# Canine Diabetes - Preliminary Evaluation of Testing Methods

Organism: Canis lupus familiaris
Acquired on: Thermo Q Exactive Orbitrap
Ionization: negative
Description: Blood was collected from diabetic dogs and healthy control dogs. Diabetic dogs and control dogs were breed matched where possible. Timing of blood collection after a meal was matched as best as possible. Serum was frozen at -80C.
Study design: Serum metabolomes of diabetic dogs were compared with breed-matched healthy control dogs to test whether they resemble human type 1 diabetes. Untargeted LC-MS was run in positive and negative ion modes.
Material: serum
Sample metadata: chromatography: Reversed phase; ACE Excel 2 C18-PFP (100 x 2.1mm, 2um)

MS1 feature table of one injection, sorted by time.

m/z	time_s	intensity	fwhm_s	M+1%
863.825	39	2.4e5	1	-
829.831	39	2.3e5	1	-
659.861	39	1.7e5	1	-
965.806	39	1.2e5	1	-
625.869	39	1.2e5	1	-
827.861	39	1.2e5	1	-
298.906	39	9.7e4	1	-
456.864	39	9.4e4	1	-
388.876	39	9.4e4	1	-
762.345	39	8.3e4	1	-
320.889	39	7.9e4	1	-
735.837	39	7.4e4	1	-
196.947	39	7.1e4	1	-
803.823	39	7.0e4	1	-
128.960	39	2.8e5	2	-
113.981	39	1.5e5	3	-
754.849	39	1.5e5	1	-
923.817	39	1.4e5	1	-
957.809	39	1.2e5	1	45
98.956	39	1.1e5	1	-
166.943	39	8.6e4	1	-
188.925	39	7.8e4	1	-
850.819	39	4.0e5	1	-
716.843	39	3.4e5	1	-
312.877	39	3.3e5	1	-
918.806	39	2.3e5	1	-
584.820	39	2.2e5	1	-
784.832	39	2.0e5	1	-
746.801	39	9.2e4	1	-
244.888	40	4.1e5	1	-
304.904	40	3.6e5	1	-
236.916	40	2.7e5	1	-
294.875	40	2.3e5	1	-
154.919	40	2.3e5	1	-
148.944	40	1.9e5	1	-
176.901	40	1.6e5	1	-
610.736	40	5.4e5	1	-
616.771	40	4.9e5	1	-
146.947	40	4.7e5	1	-
606.742	40	4.6e5	1	-
